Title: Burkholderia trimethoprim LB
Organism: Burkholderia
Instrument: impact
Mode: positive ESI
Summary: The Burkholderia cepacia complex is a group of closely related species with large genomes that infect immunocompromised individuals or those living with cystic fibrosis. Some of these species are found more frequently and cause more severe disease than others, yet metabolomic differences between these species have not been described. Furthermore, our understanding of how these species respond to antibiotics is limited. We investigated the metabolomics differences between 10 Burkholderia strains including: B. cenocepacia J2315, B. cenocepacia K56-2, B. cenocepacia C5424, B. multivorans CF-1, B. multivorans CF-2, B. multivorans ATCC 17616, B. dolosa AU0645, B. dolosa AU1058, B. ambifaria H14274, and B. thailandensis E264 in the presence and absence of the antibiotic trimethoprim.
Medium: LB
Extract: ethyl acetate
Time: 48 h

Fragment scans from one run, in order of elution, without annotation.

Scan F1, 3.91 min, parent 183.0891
Large [> 30 %]: m/z 183.0909
Medium [10–30 %]: m/z 115.0538
Small [≤ 10 %]: m/z 91.0546, 116.0566, 138.0556, 138.1270, 142.0402, 142.0642, 151.0462, 160.0517, 167.0030, 168.0678, 169.0558

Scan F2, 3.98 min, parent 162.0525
Large [> 30 %]: m/z 162.0540
Medium [10–30 %]: m/z 89.0383, 116.0489, 144.0436
Small [≤ 10 %]: m/z 68.9973, 77.0382, 90.0412, 92.0491, 94.0650, 117.0525, 120.0438, 145.0473

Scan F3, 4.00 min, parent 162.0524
Large [> 30 %]: m/z 162.0540
Medium [10–30 %]: m/z 89.0383, 116.0489, 144.0436
Small [≤ 10 %]: m/z 68.9970, 77.0381, 90.0413, 92.0492, 94.0648, 117.0523, 120.0438, 145.0467

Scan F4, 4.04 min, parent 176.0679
Large [> 30 %]: m/z 130.0645, 176.0696
Medium [10–30 %]: m/z 103.0540, 118.0643, 158.0592
Small [≤ 10 %]: m/z 77.0393, 91.0540, 104.0564, 119.0686, 120.0442, 128.0488, 131.0676, 140.0491, 159.0623

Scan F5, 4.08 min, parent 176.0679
Large [> 30 %]: m/z 130.0645, 176.0701
Medium [10–30 %]: m/z 103.0538, 118.0646, 158.0592
Small [≤ 10 %]: m/z 91.0540, 120.0438, 130.0279, 131.0686, 140.0482, 159.0612

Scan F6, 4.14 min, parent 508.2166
Large [> 30 %]: m/z 264.1011, 267.1095
Small [≤ 10 %]: m/z 245.1283, 265.1041, 268.1118, 283.0765, 386.1600

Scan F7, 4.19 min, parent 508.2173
Large [> 30 %]: m/z 264.1013, 267.1100
Small [≤ 10 %]: m/z 245.1279, 265.1038, 268.1132, 283.0734, 386.1639, 386.6635

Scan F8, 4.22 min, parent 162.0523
Large [> 30 %]: m/z 116.0488, 162.0539
Medium [10–30 %]: m/z 89.0383, 144.0435
Small [≤ 10 %]: m/z 68.9970, 77.0383, 90.0411, 92.0489, 94.0648, 117.0525, 120.0438, 145.0468

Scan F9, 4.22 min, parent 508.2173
Large [> 30 %]: m/z 264.1008, 267.1092
Small [≤ 10 %]: m/z 245.1269, 265.1027, 268.1117, 283.0747, 301.0861, 386.1605, 386.6645

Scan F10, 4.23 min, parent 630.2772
Large [> 30 %]: m/z 264.1006, 386.1619
Medium [10–30 %]: m/z 386.6624
Small [≤ 10 %]: m/z 245.1280, 265.1031, 387.1640, 388.1659, 508.2201

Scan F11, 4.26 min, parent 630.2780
Large [> 30 %]: m/z 264.1017
Medium [10–30 %]: m/z 386.1614, 386.6628
Small [≤ 10 %]: m/z 245.1273, 265.1033, 387.1636

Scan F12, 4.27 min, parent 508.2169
Large [> 30 %]: m/z 264.1012, 267.1097
Small [≤ 10 %]: m/z 245.1279, 265.1049, 268.1143, 283.0735, 301.0837, 386.1613, 386.6620

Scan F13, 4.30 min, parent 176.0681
Large [> 30 %]: m/z 130.0642, 176.0698
Medium [10–30 %]: m/z 103.0536, 158.0599
Small [≤ 10 %]: m/z 92.0488, 104.0547, 120.0446, 130.0285, 131.0676, 140.0490, 159.0630

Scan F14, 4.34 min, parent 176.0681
Large [> 30 %]: m/z 130.0646, 176.0698
Medium [10–30 %]: m/z 103.0539
Small [≤ 10 %]: m/z 92.0495, 120.0435, 130.0282, 131.0679, 140.0497, 158.0583

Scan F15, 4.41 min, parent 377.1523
Large [> 30 %]: m/z 162.0540, 216.0871, 217.0954
Medium [10–30 %]: m/z 100.0385, 377.1544
Small [≤ 10 %]: m/z 118.0634, 157.0737, 163.0577, 175.0862, 345.1292

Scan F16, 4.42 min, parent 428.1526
Large [> 30 %]: m/z 184.0359, 267.1094
Medium [10–30 %]: m/z 268.1124
Small [≤ 10 %]: m/z 162.0548, 185.0395, 215.1384, 270.0706

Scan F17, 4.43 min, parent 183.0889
Large [> 30 %]: m/z 183.0904
Medium [10–30 %]: m/z 115.0532, 160.0510, 169.0564
Small [≤ 10 %]: m/z 91.0542, 129.0503, 142.0405, 142.0648, 151.0452, 168.0672

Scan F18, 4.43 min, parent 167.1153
Large [> 30 %]: m/z 125.0703, 167.1168
Medium [10–30 %]: m/z 97.0756, 124.0629
Small [≤ 10 %]: m/z 95.0609, 96.0681, 126.0718, 137.0699

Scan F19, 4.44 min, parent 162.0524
Large [> 30 %]: m/z 116.0489, 162.0540
Medium [10–30 %]: m/z 89.0383, 144.0437
Small [≤ 10 %]: m/z 68.9973, 77.0382, 90.0413, 92.0492, 94.0646, 117.0522, 120.0438, 145.0470

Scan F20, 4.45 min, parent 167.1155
Large [> 30 %]: m/z 125.0705, 167.1171
Medium [10–30 %]: m/z 97.0757, 124.0624
Small [≤ 10 %]: m/z 95.0599, 96.0675, 126.0741

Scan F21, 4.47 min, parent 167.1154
Large [> 30 %]: m/z 125.0702, 167.1171
Medium [10–30 %]: m/z 97.0757, 124.0626
Small [≤ 10 %]: m/z 81.0445, 95.0601, 96.0678, 111.0549, 126.0738

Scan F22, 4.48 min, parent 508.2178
Large [> 30 %]: m/z 264.1008, 267.1095
Small [≤ 10 %]: m/z 239.0791, 245.1280, 265.1041, 268.1115, 386.1610, 386.6609

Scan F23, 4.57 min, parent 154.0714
Large [> 30 %]: m/z 70.0652, 154.0726
Small [≤ 10 %]: m/z 97.0753, 137.0697

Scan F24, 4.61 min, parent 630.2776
Large [> 30 %]: m/z 264.1009
Medium [10–30 %]: m/z 386.1602, 386.6619
Small [≤ 10 %]: m/z 245.1279, 265.1036, 266.0962, 387.1643, 388.1687, 389.1701, 508.2217

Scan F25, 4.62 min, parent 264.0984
Large [> 30 %]: m/z 262.0974, 264.1006
Medium [10–30 %]: m/z 120.0796, 160.0520, 217.0753, 245.1272
Small [≤ 10 %]: m/z 91.0543, 199.0614

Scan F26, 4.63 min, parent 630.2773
Large [> 30 %]: m/z 264.1010, 386.1612
Medium [10–30 %]: m/z 386.6628
Small [≤ 10 %]: m/z 245.1277, 265.1045, 387.1647, 389.1717, 508.2213

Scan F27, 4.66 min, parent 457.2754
Large [> 30 %]: m/z 245.1275
Medium [10–30 %]: m/z 120.0801, 246.1306
Small [≤ 10 %]: m/z 70.0652, 98.0600, 121.0826, 154.0733, 211.1427, 213.1598, 217.1323

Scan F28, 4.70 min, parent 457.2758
Large [> 30 %]: m/z 245.1278
Medium [10–30 %]: m/z 120.0804, 246.1310
Small [≤ 10 %]: m/z 70.0653, 154.0738, 211.1444, 213.1591, 217.1328

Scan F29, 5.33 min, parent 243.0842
Large [> 30 %]: m/z 172.0862, 198.0656, 243.0867
Medium [10–30 %]: m/z 145.0756, 170.0707, 216.0758
Small [≤ 10 %]: m/z 103.0539, 118.0648, 120.0803, 130.0647, 157.0638, 173.0889, 199.0686, 200.0804

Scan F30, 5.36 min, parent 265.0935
Large [> 30 %]: m/z 206.0833, 265.0966
Medium [10–30 %]: m/z 207.0896, 219.0909, 247.0867
Small [≤ 10 %]: m/z 167.0601, 185.0714, 220.0956, 235.0867, 246.0932, 248.0911
